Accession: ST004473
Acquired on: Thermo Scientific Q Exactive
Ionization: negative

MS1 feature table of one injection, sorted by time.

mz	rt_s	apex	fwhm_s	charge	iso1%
138.020	495	4.5e5	32	-	-
182.010	495	5.5e5	21	-	-
94.030	495	3.1e5	25	1	7
141.069	495	2.2e5	3	-	-
140.964	497	2.6e5	6	-	-
141.071	498	2.6e5	3	-	-
141.069	499	2.2e5	2	-	-
141.070	501	2.6e5	7	-	-
106.041	503	4.4e5	2	-	-
164.004	504	3.6e5	2	-	-
537.665	504	2.6e5	14	-	-
143.108	507	4.1e5	380	-	-
164.137	507	2.7e5	2	-	-
140.964	507	2.7e5	4	-	-
141.071	509	2.7e5	3	-	-
147.045	509	1.1e6	8	-	-
116.051	510	3.2e5	20	-	-
158.061	511	2.6e5	22	-	-
163.990	512	2.5e5	7	-	-
164.003	512	4.1e5	2	-	-
112.986	513	9.5e5	389	-	-
526.167	513	2.1e5	18	-	-
204.086	513	1.5e6	21	1	5
140.962	514	2.2e5	4	-	-
164.154	514	2.1e5	6	-	-
285.086	515	3.7e5	22	1	19
163.991	515	3.0e5	5	-	-
525.665	515	4.0e5	18	-	-
106.041	517	3.2e5	2	-	-
164.151	517	3.0e5	3	1	11
246.075	517	1.5e6	24	1	13
260.060	517	3.9e5	21	-	-
204.064	517	3.8e5	23	1	11
166.078	517	2.5e5	24	-	-
130.039	517	2.5e5	2	-	-
222.030	517	2.0e5	28	-	-
141.071	518	2.8e5	2	-	-
130.136	518	3.0e5	5	-	-
140.964	519	3.0e5	4	-	-
164.137	520	7.2e5	3	-	-
141.069	520	2.5e5	3	-	-
130.040	521	6.3e5	4	-	-
130.134	521	5.2e5	3	-	-
340.034	521	4.1e5	24	-	-
165.069	521	2.9e5	23	-	-
179.038	521	1.0e6	46	-	-
164.153	521	2.8e5	7	-	-
166.076	521	2.6e5	24	-	-
248.054	521	1.9e5	24	-	-
130.041	522	5.8e5	2	-	-
140.965	522	2.3e5	2	-	-
148.049	522	1.8e5	25	-	-
164.138	522	8.1e5	4	1	9
141.070	522	3.0e5	4	-	-
163.992	522	2.7e5	12	-	-
501.665	522	2.3e5	17	2	49
114.936	523	2.4e5	35	-	-
249.049	523	1.9e5	24	-	-
130.134	524	8.2e5	3	-	-
524.657	524	2.6e5	16	2	43
164.004	525	7.6e5	5	-	-
140.963	525	3.1e5	5	-	-
130.134	526	1.1e6	2	-	-
131.035	526	4.8e5	2	-	-
130.029	527	3.9e5	6	-	-
164.006	528	5.5e5	2	-	-
164.140	528	5.9e5	2	1	9
141.071	528	2.9e5	2	-	-
131.035	528	5.0e5	8	-	-
130.040	529	1.4e6	7	-	-
164.004	529	5.3e5	2	-	-
130.136	530	1.3e6	2	-	-
130.041	530	1.2e6	1	1	7
126.905	530	6.8e5	112	-	-
164.139	530	5.1e5	3	-	-
114.936	530	2.9e5	6	-	-
141.070	530	2.9e5	4	-	-
101.061	531	4.0e5	3	-	-
265.075	531	3.1e5	167	-	-
101.024	531	4.9e5	9	-	-
242.078	531	4.3e5	27	-	-
103.040	532	3.4e5	23	-	-
114.936	533	3.0e5	6	-	-
130.144	533	5.9e5	7	-	-
106.041	533	2.9e5	2	-	-
130.030	534	6.2e5	4	-	-
115.076	534	5.3e5	2	-	-
130.145	534	6.5e5	2	-	-
73.029	535	5.1e5	3	-	-
164.006	535	3.5e5	3	-	-
130.144	535	6.6e5	2	-	-
140.965	535	2.7e5	3	-	-
131.035	535	3.6e5	10	-	-
117.056	536	1.8e5	148	-	-
116.072	537	6.3e5	7	-	-
101.061	537	4.3e5	7	-	-
126.905	537	6.3e5	4	-	-
114.936	537	2.9e5	2	-	-
130.029	538	6.5e5	2	-	-
147.045	538	5.9e5	8	-	-
73.029	538	5.6e5	3	-	-
164.006	538	2.6e5	3	-	-
87.009	538	6.4e5	10	-	-
159.066	538	8.8e5	49	1	10
190.109	538	2.2e5	33	-	-
293.176	538	1.9e5	67	-	-
130.145	539	7.7e5	1	-	-
226.075	539	6.8e5	33	-	-
215.129	539	5.5e5	24	1	13
261.182	539	2.0e5	19	-	-
119.017	539	1.3e6	3	-	-
130.030	539	8.6e5	6	-	-
126.905	539	6.6e5	1	-	-
283.164	539	4.0e5	19	-	-
119.947	539	3.2e5	20	-	-
114.936	539	2.9e5	2	-	-
130.144	541	8.6e5	3	1	7
170.080	541	4.9e5	47	-	-
101.024	541	5.2e5	9	-	-
126.905	542	6.6e5	2	-	-
119.017	542	1.2e6	1	-	-
377.123	542	1.8e5	17	1	10
73.029	542	4.8e5	10	-	-
188.046	542	2.2e5	29	-	-
132.091	542	7.7e5	40	1	7
308.045	542	2.9e5	48	1	19
126.905	543	6.2e5	5	-	-
140.965	543	2.9e5	4	-	-
214.070	543	2.4e5	46	-	-
119.017	544	1.3e6	3	-	-
114.936	544	3.5e5	4	-	-
213.094	544	3.0e5	49	-	-
130.031	544	8.0e5	1	-	-
101.061	544	4.4e5	3	-	-
306.050	545	7.8e5	50	-	-
130.029	545	8.4e5	4	-	-
201.113	545	6.4e5	17	1	15
87.045	545	2.4e5	23	-	-
115.077	545	5.7e5	3	-	-
87.009	546	6.4e5	3	-	-
106.041	546	4.0e5	2	-	-
215.065	547	1.9e5	44	-	-
130.144	547	8.2e5	4	-	-
101.024	547	5.0e5	1	-	-
115.077	548	4.9e5	1	-	-
141.069	548	3.3e5	3	-	-
126.905	549	6.2e5	2	-	-
131.035	549	2.8e5	13	-	-
101.061	549	3.8e5	8	-	-
103.040	550	3.3e5	2	-	-
119.017	550	9.9e5	3	-	-
73.029	550	4.4e5	4	-	-
140.963	550	3.3e5	3	-	-
130.031	551	7.6e5	7	-	-
115.077	551	5.7e5	6	-	-
126.905	551	6.2e5	3	-	-
101.024	551	4.8e5	4	-	-
141.070	552	3.4e5	4	-	-
119.947	552	3.0e5	4	-	-
130.029	552	6.0e5	4	-	-
119.017	552	1.0e6	17	-	-
124.984	552	2.5e5	43	-	-
106.041	553	3.2e5	1	-	-
126.905	555	6.1e5	7	-	-
140.964	555	3.3e5	5	-	-
119.947	555	3.0e5	2	-	-
73.029	555	4.5e5	5	-	-
141.070	556	3.4e5	2	-	-
130.145	557	6.7e5	7	-	-
101.061	557	3.7e5	4	-	-
128.036	557	1.5e6	22	1	5
115.077	557	4.7e5	4	-	-
140.964	558	3.4e5	2	-	-
130.030	559	6.3e5	2	-	-
115.077	559	4.6e5	6	-	-
73.029	559	4.4e5	5	-	-
130.145	559	6.0e5	1	-	-
101.061	560	3.4e5	4	-	-
103.040	561	3.6e5	17	-	-
141.070	561	3.6e5	5	-	-
131.035	561	2.1e5	2	-	-
179.038	562	8.3e5	3	-	-
119.947	562	2.8e5	4	-	-
130.145	563	6.4e5	5	-	-
101.061	564	3.7e5	8	-	-
126.905	565	6.1e5	7	-	-
115.077	565	4.3e5	3	-	-
140.964	565	3.5e5	3	-	-
130.030	566	6.6e5	3	-	-
73.029	566	3.8e5	1	-	-
141.071	566	3.5e5	7	-	-
119.947	566	2.6e5	25	-	-
204.971	566	1.8e5	64	-	-
130.144	568	6.8e5	7	-	-
73.029	568	3.8e5	2	-	-
124.984	568	3.2e5	39	-	-
288.077	569	4.7e5	49	-	-
140.964	569	3.7e5	5	-	-
130.030	570	7.0e5	6	-	-
92.975	570	2.4e5	193	-	-
126.905	570	5.7e5	11	-	-
115.077	570	4.7e5	8	-	-
141.069	570	3.2e5	2	-	-
141.070	571	3.7e5	2	-	-
132.094	571	2.5e5	12	-	-
132.868	572	8.4e5	49	-	-
179.038	573	7.5e5	6	-	-
140.964	573	3.5e5	3	-	-
101.061	573	3.3e5	8	-	-
73.029	574	4.0e5	6	-	-
141.070	574	3.6e5	1	-	-
136.863	574	2.6e5	70	-	-
134.865	574	5.1e5	68	-	-
130.132	575	1.8e5	2	-	-
147.946	576	1.9e5	62	-	-
131.035	577	2.0e5	4	-	-
115.077	578	4.2e5	4	-	-
126.905	578	4.7e5	5	-	-
103.040	578	3.3e5	61	-	-
87.009	579	6.6e5	105	-	-
106.041	579	3.8e5	1	-	-
141.069	579	2.8e5	1	-	-
130.136	580	8.5e5	3	-	-
141.071	580	3.9e5	5	-	-
143.991	581	2.5e5	60	-	-
140.963	581	3.9e5	2	-	-
142.020	582	1.3e6	115	-	-
125.900	582	9.4e5	74	-	-
115.077	582	3.9e5	3	-	-
130.041	583	8.4e5	2	-	-
130.135	583	9.0e5	5	1	6
141.071	583	3.6e5	3	-	-
130.039	584	8.7e5	2	-	-
140.964	584	3.7e5	5	-	-
126.905	585	3.9e5	5	-	-
130.145	585	2.3e5	2	-	-
130.136	586	7.9e5	4	-	-
106.041	586	5.1e5	1	-	-
141.070	586	3.9e5	3	-	-
143.021	586	2.8e5	12	-	-
140.965	586	3.6e5	12	-	-
234.976	587	1.1e6	46	-	-
130.040	587	7.4e5	4	-	-
130.144	588	2.4e5	1	-	-
256.996	588	2.0e5	30	-	-
130.041	590	5.7e5	8	-	-
299.006	590	3.5e5	30	-	-
201.026	591	8.4e5	43	-	-
236.971	591	4.4e5	45	-	-
115.004	591	2.1e5	8	-	-
230.047	593	2.9e5	16	-	-
223.020	593	5.2e5	97	-	-
220.996	593	2.0e5	38	-	-
360.072	595	1.8e5	10	-	-
337.044	596	3.9e5	7	1	11
144.030	596	2.2e5	22	-	-
231.124	596	4.7e5	7	-	-
319.095	596	2.7e5	8	-	-
132.982	597	6.9e5	9	-	-
130.135	597	3.9e5	3	-	-
239.087	597	5.4e5	7	-	-
322.069	597	5.3e5	5	1	9
90.971	597	4.4e5	7	-	-
201.113	598	7.7e5	7	1	11
213.041	598	5.2e5	7	-	-
259.073	598	5.1e5	7	-	-
299.092	598	2.0e5	7	-	-
221.046	598	3.5e5	6	-	-
199.098	598	2.8e5	8	-	-
243.124	598	2.5e5	8	-	-
241.072	599	2.2e5	6	-	-
187.072	599	6.1e5	6	1	7
105.019	599	3.4e5	7	-	-
217.108	599	1.2e6	6	1	10
215.093	599	8.7e5	7	-	-
229.072	599	6.1e5	5	1	11
116.035	599	4.1e5	6	-	-
259.119	599	3.9e5	6	-	-
287.114	599	3.0e5	6	-	-
247.119	599	3.0e5	5	-	-
169.087	599	2.0e5	11	-	-
275.114	599	2.0e5	7	-	-
231.087	600	1.2e6	6	-	-
259.082	600	5.3e5	7	1	13
229.108	600	4.9e5	5	-	-
306.040	600	4.8e5	5	-	-
245.103	600	4.7e5	6	1	11
153.019	600	4.6e5	5	-	-
199.061	600	4.2e5	6	-	-
197.009	600	3.4e5	5	-	-
231.099	600	2.8e5	5	-	-
271.082	600	2.8e5	6	-	-
275.077	600	2.6e5	6	-	-
197.082	600	2.5e5	6	-	-
207.030	600	2.2e5	7	-	-
181.014	600	2.1e5	6	-	-
289.093	600	2.0e5	6	-	-
155.071	600	1.9e5	7	-	-
227.093	600	1.9e5	6	-	-
187.098	600	1.6e6	6	1	10
171.066	600	1.3e6	6	1	9
216.099	600	1.1e6	6	1	9
203.056	600	1.1e6	6	1	10
127.076	600	9.9e5	6	1	10
265.083	600	7.8e5	6	1	14
243.051	600	5.6e5	6	1	12
127.040	600	5.2e5	7	-	-
227.056	600	4.5e5	6	-	-
157.014	600	4.3e5	6	-	-
243.087	600	4.2e5	7	1	13
221.067	600	3.9e5	5	-	-
245.067	600	3.6e5	6	-	-
173.057	600	3.6e5	6	-	-
185.082	600	3.5e5	7	-	-
309.040	600	3.4e5	6	-	-
303.109	600	3.3e5	6	1	17
233.103	600	2.5e5	6	-	-
271.119	600	2.4e5	6	-	-
196.025	600	2.3e5	6	-	-
261.098	600	2.3e5	6	-	-
247.082	600	2.2e5	6	-	-
290.071	600	2.1e5	6	-	-
285.098	600	2.0e5	5	-	-
518.102	600	2.0e5	6	-	-
163.061	600	1.9e5	5	-	-
187.025	600	1.5e6	6	1	8
196.061	600	1.1e6	8	-	-
215.056	600	9.1e5	6	1	10
159.030	600	7.0e5	6	1	8
257.067	600	3.7e5	6	1	13
292.061	600	2.8e5	6	-	-
227.067	600	2.7e5	6	-	-
143.035	600	2.7e5	7	-	-
219.051	600	2.4e5	6	-	-
217.072	601	1.1e6	8	1	11
165.040	601	1.1e6	13	1	6
157.050	601	8.5e5	11	-	-
189.077	601	7.6e5	8	1	8
213.077	601	5.6e5	6	1	11
99.045	601	5.0e5	6	-	-
199.969	601	4.6e5	8	-	-
257.103	601	3.4e5	14	1	13
203.093	601	3.0e5	6	-	-
125.024	601	2.3e5	6	-	-
233.067	601	2.2e5	14	-	-
200.020	601	1.8e5	5	-	-
201.077	601	9.7e5	12	1	10
304.061	601	6.3e5	6	-	-
241.012	601	4.7e5	6	-	-
142.996	601	4.6e5	62	-	-
231.051	601	4.1e5	10	-	-
320.056	601	3.2e5	7	-	-
144.975	601	1.9e5	16	-	-
135.030	601	1.3e6	12	-	-
273.098	601	1.3e6	6	1	15
224.023	601	9.9e5	6	1	7
254.982	601	3.5e5	5	-	-
228.088	601	3.0e5	7	-	-
100.986	601	2.8e5	17	-	-
279.095	601	2.6e5	5	-	-
350.109	601	2.4e5	8	-	-
362.103	602	7.5e5	6	1	12
217.035	602	7.1e5	8	1	10
178.072	602	2.8e5	10	-	-
152.986	602	5.1e5	6	-	-
102.056	602	1.9e5	22	-	-
106.041	603	3.4e5	3	-	-
130.039	603	2.2e5	3	-	-
72.993	604	3.3e5	27	-	-
220.028	604	3.2e5	7	-	-
205.072	604	3.3e5	11	-	-
115.076	605	7.1e5	43	1	8
96.045	605	5.5e5	10	-	-
184.025	605	6.7e5	9	1	9
145.070	605	3.1e5	4	-	-
140.035	606	7.3e5	9	1	7
360.087	606	2.0e5	6	-	-
130.041	606	2.9e5	3	-	-
140.964	606	1.9e5	2	-	-
113.061	607	3.9e5	10	-	-
166.996	607	4.8e5	9	-	-
147.018	607	3.0e5	8	-	-
130.135	607	2.6e5	5	-	-
141.071	607	1.9e5	6	-	-
229.992	608	5.1e5	8	1	7
187.061	608	7.6e5	21	-	-
146.017	608	1.6e6	9	1	3
143.071	608	3.8e5	61	-	-
175.061	609	9.0e5	10	1	7
71.014	609	4.0e5	21	-	-
175.025	609	2.4e5	18	-	-
207.051	609	2.1e5	6	-	-
301.129	609	2.3e5	21	-	-
349.091	610	2.3e5	8	1	17
116.007	610	2.1e5	7	-	-
292.011	610	2.0e5	7	-	-
145.069	611	2.5e5	3	-	-
253.086	612	6.5e5	9	1	10
79.957	613	5.0e5	6	-	-
125.007	613	4.0e5	6	-	-
